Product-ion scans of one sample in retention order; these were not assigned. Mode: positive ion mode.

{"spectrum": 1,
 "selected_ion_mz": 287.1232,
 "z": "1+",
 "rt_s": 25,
 "mz_array": [287.126, 269.113, 241.118, 223.108, 211.108, 197.128, 197.092, 186.077, 185.092, 171.149, 169.097, 144.102, 142.086, 140.071, 130.086, 129.102, 116.070, 112.112, 112.076, 110.071, 100.076, 86.096, 84.081, 84.045, 82.065, 72.081, 70.065, 56.050],
 "intensity_array": [0.67, 0.64, 1.00, 0.10, 0.68, 0.08, 0.29, 0.13, 0.12, 0.32, 0.16, 0.11, 0.14, 0.86, 0.16, 0.17, 0.24, 0.09, 0.17, 0.11, 0.45, 0.25, 0.75, 0.11, 0.08, 0.22, 0.42, 0.10]}

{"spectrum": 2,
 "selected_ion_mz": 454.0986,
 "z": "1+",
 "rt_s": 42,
 "mz_array": [279.870, 259.080, 203.855, 189.027, 155.039, 152.019, 97.932, 71.061],
 "intensity_array": [0.05, 0.27, 0.04, 1.00, 0.22, 0.04, 0.04, 0.13]}

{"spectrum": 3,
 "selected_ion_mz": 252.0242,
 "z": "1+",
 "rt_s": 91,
 "mz_array": [252.025, 226.045, 212.013, 210.081, 190.034, 100.930, 86.097, 68.881],
 "intensity_array": [1.00, 0.17, 0.06, 0.07, 0.06, 0.05, 0.09, 0.05]}

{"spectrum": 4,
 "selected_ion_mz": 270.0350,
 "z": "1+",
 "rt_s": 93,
 "mz_array": [270.035, 244.056, 226.046, 67.882, 50.042],
 "intensity_array": [1.00, 0.07, 0.54, 0.03, 0.03]}

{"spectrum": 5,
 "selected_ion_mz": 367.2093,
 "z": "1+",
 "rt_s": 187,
 "mz_array": [367.210, 355.780, 350.203, 349.200, 349.151, 137.060, 126.091, 86.097, 84.081, 83.086, 81.034, 70.066],
 "intensity_array": [1.00, 0.07, 0.07, 0.07, 0.10, 0.08, 0.08, 0.12, 0.13, 0.12, 0.14, 0.11]}

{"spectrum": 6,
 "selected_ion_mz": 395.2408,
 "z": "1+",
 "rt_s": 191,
 "mz_array": [395.242, 377.234, 303.106, 279.194, 116.071, 86.096, 84.081, 83.086, 70.065, 68.995, 66.986, 59.897, 55.910],
 "intensity_array": [1.00, 0.09, 0.07, 0.11, 0.08, 0.13, 0.07, 0.06, 0.10, 0.05, 0.05, 0.05, 0.05]}

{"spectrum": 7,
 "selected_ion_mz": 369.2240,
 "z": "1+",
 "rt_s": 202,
 "mz_array": [369.225, 291.154, 276.706, 188.070, 126.091, 123.044, 90.942, 81.034, 70.065],
 "intensity_array": [1.00, 0.05, 0.05, 0.06, 0.07, 0.06, 0.04, 0.05, 0.07]}

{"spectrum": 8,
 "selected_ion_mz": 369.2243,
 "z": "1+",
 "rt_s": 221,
 "mz_array": [369.224, 351.087, 345.163, 323.092, 271.821, 243.732, 205.097, 188.071, 159.092, 152.932, 120.852, 112.933, 84.929, 67.054, 59.039],
 "intensity_array": [1.00, 0.15, 0.06, 0.07, 0.06, 0.07, 0.08, 0.19, 0.06, 0.06, 0.06, 0.06, 0.05, 0.08, 0.05]}

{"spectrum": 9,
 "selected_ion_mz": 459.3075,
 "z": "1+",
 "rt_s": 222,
 "mz_array": [459.310, 331.229, 224.197, 180.101, 139.993, 126.091, 120.081, 86.097, 83.086, 78.017, 70.065, 64.064, 55.055],
 "intensity_array": [1.00, 0.07, 0.07, 0.10, 0.08, 0.11, 0.08, 0.11, 0.15, 0.06, 0.11, 0.08, 0.06]}

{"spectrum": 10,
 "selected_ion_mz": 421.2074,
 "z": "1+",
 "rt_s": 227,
 "mz_array": [421.210, 326.158, 296.147, 295.143, 180.102, 162.935, 148.073, 127.039, 126.092, 83.086, 55.055],
 "intensity_array": [1.00, 0.08, 0.12, 0.13, 0.07, 0.06, 0.07, 0.10, 0.12, 0.20, 0.09]}

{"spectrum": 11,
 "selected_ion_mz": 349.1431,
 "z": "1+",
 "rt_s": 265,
 "mz_array": [349.144, 331.131, 309.337, 252.027, 242.070, 242.033, 240.056, 224.059, 224.022, 206.049, 196.027, 180.102, 180.069, 83.086],
 "intensity_array": [1.00, 0.13, 0.02, 0.03, 0.41, 0.28, 0.03, 0.88, 0.10, 0.06, 0.05, 0.07, 0.03, 0.02]}

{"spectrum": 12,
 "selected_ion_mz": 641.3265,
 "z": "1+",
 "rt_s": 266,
 "mz_array": [641.329, 621.324, 514.245, 496.240, 478.223, 406.936, 367.161, 355.161, 355.122, 353.164, 349.150, 338.979, 337.150, 335.154, 315.168, 295.140, 242.078, 224.066, 212.066, 180.102, 162.092],
 "intensity_array": [0.03, 0.04, 0.02, 0.03, 0.01, 0.01, 0.02, 0.18, 0.02, 0.02, 0.11, 0.01, 0.74, 0.01, 0.16, 0.05, 0.02, 1.00, 0.39, 0.09, 0.03]}

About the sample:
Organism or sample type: Homo sapiens
Acquired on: Q Exactive
Clinical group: rheumatoid arthritis
Time: 14 days before diet
Material: feces
Treatment: Rox diet
Data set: Pilot Data - Human Rheumatoid arthritis
